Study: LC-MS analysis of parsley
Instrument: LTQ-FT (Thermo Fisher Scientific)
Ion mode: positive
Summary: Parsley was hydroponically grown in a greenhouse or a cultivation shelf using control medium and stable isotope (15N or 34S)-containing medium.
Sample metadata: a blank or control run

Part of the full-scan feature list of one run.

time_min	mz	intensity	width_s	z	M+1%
101.24	610.3803	4.8e3	29	-	-
101.24	628.5159	4.5e3	15	-	-
101.24	364.1969	4.4e3	27	-	-
101.27	588.4477	8.6e3	90	-	-
101.27	578.3544	6.0e3	25	-	-
101.27	576.3747	5.8e3	29	-	-
101.31	640.3547	9.9e3	13	-	-
101.31	614.4845	9.9e3	52	-	-
101.31	552.5066	8.9e3	19	-	-
101.31	789.2916	8.7e3	17	-	-
101.31	701.4102	8.2e3	33	-	-
101.31	482.4253	7.9e3	42	-	-
101.31	198.1851	7.1e3	19	-	-
101.31	670.3659	5.6e3	17	-	-
101.31	951.8431	5.5e3	15	-	-
101.34	566.3180	9.0e3	111	-	-
101.34	606.3491	8.7e3	140	-	-
101.34	482.4053	7.9e3	42	-	-
101.34	584.3284	7.0e3	149	-	-
101.34	492.3173	6.0e3	25	-	-
101.34	656.4742	5.8e3	19	-	-
101.34	626.3749	5.5e3	46	-	-
101.34	224.1857	5.4e3	27	-	-
101.34	420.2232	4.7e3	8	-	-
101.34	378.2490	4.6e3	15	-	-
101.38	484.4000	7.0e3	63	-	-
101.38	574.4684	6.0e3	34	-	-
101.38	554.3176	4.9e3	27	-	-
101.38	536.3431	4.3e3	17	-	-
101.41	384.3473	9.1e3	33	-	-
101.41	409.2703	8.1e3	27	-	-
101.41	520.3389	8.1e3	222	-	-
101.41	381.0451	7.6e3	23	-	-
101.41	460.2548	6.5e3	23	-	-
101.41	722.4929	5.3e3	29	-	-
101.41	459.2195	5.2e3	23	-	-
101.41	728.5330	5.2e3	12	-	-
101.41	542.4065	4.7e3	23	-	-
101.41	334.1864	4.5e3	11	-	-
101.41	556.4216	4.4e3	15	-	-
101.45	920.8554	9.9e3	27	-	-
101.45	425.0208	7.2e3	29	-	-
101.45	530.4417	6.8e3	29	-	-
101.45	376.3189	6.5e3	10	-	-
101.45	481.7789	6.5e3	86	-	-
101.45	336.3157	5.5e3	12	-	-
101.45	598.4692	5.0e3	21	-	-
101.45	660.5080	4.6e3	19	-	-
101.48	398.2387	9.2e3	55	-	-
101.48	707.6675	8.2e3	12	-	-
101.48	356.4688	6.6e3	32	-	-
101.48	570.4367	6.0e3	17	-	-
101.52	436.3063	8.9e3	10	-	-
101.52	381.0500	8.4e3	54	-	-
101.52	538.2865	6.4e3	12	-	-
101.52	404.2645	5.9e3	63	-	-
101.52	532.2751	4.6e3	14	-	-
101.55	542.3179	6.9e3	55	-	-
101.55	716.5316	6.5e3	10	-	-
101.55	518.3329	6.4e3	17	-	-
101.55	614.3388	5.8e3	48	-	-
101.55	324.2017	5.7e3	23	-	-
101.55	350.2176	5.2e3	38	-	-
101.58	570.4582	9.9e3	25	-	-
101.58	450.2241	6.3e3	42	-	-
101.58	590.3549	5.5e3	21	-	-
101.58	634.3442	5.2e3	14	-	-
101.58	688.5003	5.0e3	12	-	-
101.62	480.4797	9.7e3	14	-	-
101.62	434.2387	8.8e3	96	-	-
101.62	600.4476	8.2e3	46	-	-
101.62	680.3871	7.7e3	27	-	-
101.62	590.3905	7.1e3	48	-	-
101.62	470.3844	6.8e3	69	-	-
101.62	449.3803	5.6e3	27	-	-
101.62	718.5465	5.0e3	17	-	-
101.62	614.4274	4.6e3	42	-	-
101.65	348.2019	6.8e3	42	-	-
101.65	957.1237	6.5e3	29	-	-
101.69	559.4510	9.7e3	295	-	-
101.69	480.1713	9.0e3	213	-	-
101.69	280.2634	8.4e3	13	-	-
101.69	407.2796	8.2e3	13	-	-
101.69	548.3437	7.6e3	19	-	-
101.69	446.2756	7.5e3	23	-	-
101.69	381.0552	7.4e3	50	-	-
101.69	666.4645	7.0e3	23	-	-
101.69	449.9426	6.9e3	38	-	-
101.69	517.5931	6.7e3	35	-	-
101.69	364.1967	6.1e3	31	-	-
101.69	602.4263	6.0e3	15	-	-
101.69	1000.2907	6.0e3	25	-	-
101.69	198.1853	5.6e3	32	-	-
101.69	532.3126	5.6e3	65	-	-
101.69	620.3283	4.3e3	31	-	-
101.72	450.5058	9.3e3	295	-	-
101.72	696.4773	7.1e3	32	-	-
101.72	394.6616	6.3e3	40	-	-
101.72	559.8860	5.9e3	15	-	-
101.72	620.3482	4.3e3	13	-	-
101.76	1326.9035	7.7e3	53	-	-
101.76	654.3700	6.3e3	17	-	-
101.76	632.4739	5.5e3	23	-	-
101.76	450.2341	4.6e3	23	-	-
101.80	518.4641	1.0e4	293	-	-
101.80	840.1449	8.3e3	300	-	-
101.80	564.7212	7.6e3	58	-	-
101.80	381.0558	7.5e3	25	-	-
101.80	534.3281	6.6e3	27	-	-
101.80	616.4428	6.0e3	27	-	-
101.80	732.5266	5.5e3	13	-	-
101.80	532.4218	4.4e3	13	-	-
101.80	592.3334	4.4e3	19	-	-
101.83	518.0907	9.6e3	295	-	-
101.83	560.7590	8.9e3	293	-	-
101.83	776.2341	6.7e3	63	-	-
101.87	519.5873	9.1e3	285	-	-
101.87	726.4633	8.8e3	75	-	-
101.87	679.4502	8.1e3	30	-	-
101.87	480.8131	8.0e3	217	-	-
101.87	686.4832	7.5e3	34	-	-
101.90	975.7408	9.7e3	38	-	-
101.90	409.2970	9.6e3	15	-	-
101.90	722.4915	8.9e3	48	-	-
101.90	530.4056	8.1e3	167	-	-
101.90	666.4646	7.7e3	27	-	-
101.90	618.4222	7.6e3	27	-	-
101.90	616.4792	7.3e3	48	-	-
101.90	427.3772	6.6e3	8	-	-
101.94	502.3008	8.9e3	23	-	-
101.94	1349.8947	8.6e3	21	-	-
101.94	1129.4101	8.6e3	220	-	-
101.94	408.2231	8.2e3	102	-	-
101.94	1325.9054	6.6e3	36	-	-
101.94	570.4732	6.2e3	27	-	-
101.94	512.4313	5.8e3	33	-	-
101.94	364.2333	5.7e3	32	-	-
101.97	1370.9612	9.4e3	46	1	87
101.97	602.4633	8.9e3	132	-	-
101.97	482.4057	7.8e3	19	-	-
101.97	618.4586	7.5e3	21	-	-
101.97	356.4733	7.4e3	17	-	-
101.97	641.5732	5.4e3	21	-	-
102.01	409.2840	1.0e4	42	-	-
102.01	562.5128	9.0e3	247	-	-
102.01	520.2134	8.0e3	293	-	-
102.01	694.4753	7.8e3	71	-	-
102.01	1342.8427	7.8e3	34	-	-
102.01	425.0315	6.0e3	35	-	-
102.04	1106.8543	8.5e3	27	-	-
102.04	654.5752	8.0e3	19	-	-
102.04	632.4378	6.7e3	103	-	-
102.04	678.4076	6.0e3	15	-	-
102.04	488.2862	5.0e3	19	-	-
102.07	470.2599	9.6e3	29	-	-
102.07	356.4771	7.9e3	42	-	-
102.07	425.0265	7.4e3	15	-	-
102.07	681.6990	7.2e3	10	-	-
102.07	1057.2976	7.0e3	27	-	-
102.07	558.4375	7.0e3	58	-	-
102.07	570.4366	6.0e3	25	-	-
102.07	742.6567	5.0e3	21	-	-
102.07	470.3839	4.3e3	15	-	-
102.11	933.6352	8.9e3	48	-	-
102.11	614.4847	8.8e3	17	-	-
102.11	630.4949	7.6e3	193	-	-
102.11	396.2229	7.3e3	61	-	-
102.11	520.0879	6.3e3	43	-	-
102.11	444.4053	5.9e3	29	-	-
102.11	352.1967	5.4e3	25	-	-
102.11	1147.3290	5.2e3	29	-	-
102.14	561.6345	9.0e3	249	-	-
102.14	642.3700	5.5e3	17	-	-
102.14	1287.1726	5.4e3	25	-	-
102.14	496.2752	5.4e3	13	-	-
102.14	546.3136	5.0e3	23	-	-
102.14	348.2019	4.8e3	15	-	-
102.18	482.4248	8.4e3	58	-	-
102.18	418.2439	7.8e3	56	-	-
102.18	604.4063	7.6e3	109	-	-
102.18	474.2703	7.6e3	65	-	-
102.18	604.3695	7.2e3	13	-	-
102.18	334.8641	6.4e3	57	-	-
102.18	492.3172	6.4e3	11	-	-
102.18	552.5041	6.3e3	15	-	-
102.18	394.6601	6.0e3	15	-	-
102.18	542.3177	5.1e3	33	-	-
102.18	542.4062	4.5e3	42	-	-
102.22	427.3784	9.8e3	23	-	-
102.22	761.5030	9.1e3	38	-	-
102.22	572.4531	8.4e3	34	-	-
102.22	680.5025	7.2e3	63	-	-
102.22	442.0079	7.0e3	13	-	-
102.22	703.2139	6.8e3	42	-	-
102.22	448.2602	6.4e3	220	-	-
102.22	564.2774	6.4e3	169	-	-
102.22	749.4245	6.3e3	13	-	-
102.25	484.2759	9.8e3	88	-	-
102.25	723.5153	7.9e3	40	-	-
102.25	1020.7430	7.6e3	25	-	-
